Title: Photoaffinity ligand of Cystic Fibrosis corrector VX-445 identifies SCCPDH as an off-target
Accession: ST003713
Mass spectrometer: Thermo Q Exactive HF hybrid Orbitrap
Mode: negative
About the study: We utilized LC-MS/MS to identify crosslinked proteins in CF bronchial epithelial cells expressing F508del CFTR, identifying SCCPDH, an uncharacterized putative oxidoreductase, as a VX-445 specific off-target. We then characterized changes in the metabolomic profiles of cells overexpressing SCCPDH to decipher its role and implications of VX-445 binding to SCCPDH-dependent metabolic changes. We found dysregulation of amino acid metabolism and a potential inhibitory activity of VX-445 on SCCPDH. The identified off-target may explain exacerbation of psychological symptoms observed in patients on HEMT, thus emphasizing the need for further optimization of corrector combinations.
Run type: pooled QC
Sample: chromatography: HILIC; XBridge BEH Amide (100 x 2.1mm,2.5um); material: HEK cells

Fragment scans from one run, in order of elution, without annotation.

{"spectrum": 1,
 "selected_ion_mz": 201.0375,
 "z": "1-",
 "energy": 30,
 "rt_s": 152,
 "msms": [[89.024,100]]}

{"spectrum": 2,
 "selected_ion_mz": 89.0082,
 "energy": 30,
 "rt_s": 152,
 "msms": [[71.014,100],[87.009,50],[75.937,13]]}

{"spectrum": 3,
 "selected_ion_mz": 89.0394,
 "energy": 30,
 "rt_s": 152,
 "msms": [[71.014,100],[87.009,59],[72.993,12]]}

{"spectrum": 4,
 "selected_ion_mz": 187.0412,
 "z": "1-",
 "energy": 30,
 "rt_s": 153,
 "msms": [[187.041,100],[115.020,49],[71.014,2]]}

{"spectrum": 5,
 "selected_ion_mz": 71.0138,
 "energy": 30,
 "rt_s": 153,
 "msms": [[71.014,100]]}

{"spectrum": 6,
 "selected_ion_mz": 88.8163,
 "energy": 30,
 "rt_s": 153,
 "msms": [[71.014,100],[87.009,84],[85.116,19],[72.993,17]]}

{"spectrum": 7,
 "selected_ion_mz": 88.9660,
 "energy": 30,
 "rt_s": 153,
 "msms": [[71.014,100],[87.009,54],[77.974,16]]}

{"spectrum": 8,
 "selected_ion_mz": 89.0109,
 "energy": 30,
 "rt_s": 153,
 "msms": [[71.014,100],[87.009,60]]}

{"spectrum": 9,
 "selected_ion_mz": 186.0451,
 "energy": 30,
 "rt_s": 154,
 "msms": [[186.045,100],[114.024,49],[115.020,31],[71.014,4]]}

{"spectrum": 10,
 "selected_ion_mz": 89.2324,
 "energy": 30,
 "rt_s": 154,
 "msms": [[71.014,100],[87.009,57],[58.981,14]]}

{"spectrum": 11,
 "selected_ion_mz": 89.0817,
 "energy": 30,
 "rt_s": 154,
 "msms": [[71.014,100],[87.009,67],[53.921,14]]}

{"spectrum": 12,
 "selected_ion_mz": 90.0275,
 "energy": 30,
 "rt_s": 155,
 "msms": [[90.027,100],[72.017,6],[88.012,3],[72.713,1]]}

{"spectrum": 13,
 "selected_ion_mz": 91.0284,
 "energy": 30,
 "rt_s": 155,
 "msms": [[91.029,100],[89.013,4],[73.768,4],[78.166,3]]}

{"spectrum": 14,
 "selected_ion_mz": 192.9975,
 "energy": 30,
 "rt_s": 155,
 "msms": [[192.996,100],[152.995,16],[144.990,16],[120.931,14],[128.995,12],[60.019,10]]}

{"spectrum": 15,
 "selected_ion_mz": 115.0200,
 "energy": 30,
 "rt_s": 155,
 "msms": [[115.020,100],[71.014,3],[84.378,3],[85.185,2]]}

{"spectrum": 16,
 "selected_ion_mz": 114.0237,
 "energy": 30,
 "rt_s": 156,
 "msms": [[114.024,100],[76.727,10]]}

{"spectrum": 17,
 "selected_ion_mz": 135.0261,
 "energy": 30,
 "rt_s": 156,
 "msms": [[115.020,100],[62.196,6],[70.184,6]]}

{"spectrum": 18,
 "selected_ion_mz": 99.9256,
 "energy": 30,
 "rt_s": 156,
 "msms": [[99.926,100],[68.910,17],[78.877,17],[50.010,15],[83.022,15]]}

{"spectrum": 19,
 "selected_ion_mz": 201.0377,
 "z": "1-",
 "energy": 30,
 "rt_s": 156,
 "msms": [[89.024,100],[201.038,2]]}

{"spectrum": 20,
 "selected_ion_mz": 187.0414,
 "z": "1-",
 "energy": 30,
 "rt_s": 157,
 "msms": [[187.041,100],[115.020,50],[71.014,3]]}

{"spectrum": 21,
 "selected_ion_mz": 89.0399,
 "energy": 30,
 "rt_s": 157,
 "msms": [[71.014,100],[87.009,63],[72.993,13]]}

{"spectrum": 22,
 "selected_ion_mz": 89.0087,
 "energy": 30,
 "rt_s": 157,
 "msms": [[71.014,100],[87.009,60],[72.993,11]]}

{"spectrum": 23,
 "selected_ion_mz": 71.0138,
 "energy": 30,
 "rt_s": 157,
 "msms": [[71.014,100],[54.798,37]]}

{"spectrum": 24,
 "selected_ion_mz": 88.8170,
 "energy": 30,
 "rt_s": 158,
 "msms": [[71.014,100],[87.009,50],[72.993,18]]}

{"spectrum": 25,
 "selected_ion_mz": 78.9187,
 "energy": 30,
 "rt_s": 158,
 "msms": [[78.919,100],[67.011,1]]}

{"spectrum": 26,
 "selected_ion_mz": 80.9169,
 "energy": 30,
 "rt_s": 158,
 "msms": [[80.917,100],[77.006,1],[55.061,1],[56.039,1]]}

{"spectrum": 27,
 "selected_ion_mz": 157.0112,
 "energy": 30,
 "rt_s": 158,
 "msms": [[89.025,100],[100.926,12],[116.995,7],[137.001,7],[99.926,6],[72.073,3]]}

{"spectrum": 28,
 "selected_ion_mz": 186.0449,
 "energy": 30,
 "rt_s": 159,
 "msms": [[186.045,100],[114.024,50],[115.020,35],[71.014,5]]}

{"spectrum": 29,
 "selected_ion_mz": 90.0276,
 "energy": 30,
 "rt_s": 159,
 "msms": [[90.028,100],[72.017,6],[88.012,4],[79.040,1]]}

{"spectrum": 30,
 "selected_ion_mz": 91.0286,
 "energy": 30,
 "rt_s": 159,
 "msms": [[91.029,100],[73.018,6]]}

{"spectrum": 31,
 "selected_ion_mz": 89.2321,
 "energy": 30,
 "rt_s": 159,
 "msms": [[71.014,100],[87.009,70],[72.993,18]]}

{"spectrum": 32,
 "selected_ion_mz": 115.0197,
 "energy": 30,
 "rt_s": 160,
 "msms": [[115.020,100],[101.533,5],[72.272,4],[76.405,4],[107.488,3],[88.271,3]]}

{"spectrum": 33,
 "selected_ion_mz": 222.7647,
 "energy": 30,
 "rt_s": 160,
 "msms": [[222.764,100],[182.987,9],[78.919,9],[202.993,8],[150.986,8],[158.987,4],[116.994,4],[92.996,4],[154.992,3],[66.097,3],[106.097,2],[150.130,2]]}

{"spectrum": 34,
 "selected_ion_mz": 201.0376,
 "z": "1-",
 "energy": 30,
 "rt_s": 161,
 "msms": [[89.025,100]]}

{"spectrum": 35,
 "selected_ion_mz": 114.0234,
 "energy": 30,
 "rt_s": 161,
 "msms": [[114.024,100],[100.630,17],[88.621,17],[61.794,17],[59.582,14]]}

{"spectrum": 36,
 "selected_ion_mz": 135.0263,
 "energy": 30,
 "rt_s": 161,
 "msms": [[115.020,100],[66.999,12],[94.877,11]]}

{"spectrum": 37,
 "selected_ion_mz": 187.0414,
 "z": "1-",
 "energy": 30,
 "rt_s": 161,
 "msms": [[187.041,100],[115.020,52],[71.014,3]]}

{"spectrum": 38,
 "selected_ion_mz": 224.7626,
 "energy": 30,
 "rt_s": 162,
 "msms": [[224.763,100],[204.989,19],[80.917,7],[78.919,5],[50.062,4]]}

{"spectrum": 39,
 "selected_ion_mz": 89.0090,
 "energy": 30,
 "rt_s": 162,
 "msms": [[71.014,100],[87.009,56]]}

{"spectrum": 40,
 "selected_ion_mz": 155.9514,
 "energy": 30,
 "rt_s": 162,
 "msms": [[99.926,100],[89.024,15],[115.920,12],[118.250,3],[121.771,3],[62.131,3],[54.393,3],[82.542,3]]}

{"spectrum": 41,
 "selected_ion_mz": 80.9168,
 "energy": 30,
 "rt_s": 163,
 "msms": [[80.917,100],[72.661,1]]}

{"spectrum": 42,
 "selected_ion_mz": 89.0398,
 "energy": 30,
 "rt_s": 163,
 "msms": [[71.014,100],[87.009,56]]}

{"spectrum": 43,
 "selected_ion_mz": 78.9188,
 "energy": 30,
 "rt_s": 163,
 "msms": [[78.919,100],[70.763,1],[58.994,1]]}

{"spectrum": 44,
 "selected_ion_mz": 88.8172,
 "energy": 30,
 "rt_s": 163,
 "msms": [[71.014,100],[87.008,62]]}

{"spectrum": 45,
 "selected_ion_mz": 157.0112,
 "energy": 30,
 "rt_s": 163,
 "msms": [[89.024,100],[100.926,17],[99.926,11],[116.995,5],[113.002,5],[153.009,4]]}

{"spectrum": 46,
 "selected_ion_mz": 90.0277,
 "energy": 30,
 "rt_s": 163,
 "msms": [[90.028,100],[72.017,5],[88.012,3],[82.077,2]]}

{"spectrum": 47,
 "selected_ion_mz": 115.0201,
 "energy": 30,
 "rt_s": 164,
 "msms": [[115.020,100],[96.338,5],[53.499,5],[74.262,5],[78.528,5],[95.427,4],[64.948,4],[97.509,4]]}

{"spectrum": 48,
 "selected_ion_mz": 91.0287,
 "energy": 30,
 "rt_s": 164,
 "msms": [[91.029,100],[86.023,11],[83.825,10],[86.202,9]]}

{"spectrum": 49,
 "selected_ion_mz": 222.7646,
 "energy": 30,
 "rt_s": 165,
 "msms": [[222.765,100],[182.987,16],[202.994,9],[150.986,7],[78.919,7],[116.995,4],[92.996,4],[139.089,3],[165.874,3]]}

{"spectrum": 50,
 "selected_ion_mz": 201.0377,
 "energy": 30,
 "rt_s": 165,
 "msms": [[89.024,100],[180.991,2]]}

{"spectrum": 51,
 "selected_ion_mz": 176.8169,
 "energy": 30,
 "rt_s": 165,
 "msms": [[176.817,100],[92.996,26],[78.919,19],[113.001,10],[128.995,6],[119.077,3],[55.995,3],[85.006,3],[112.993,3],[119.958,3]]}
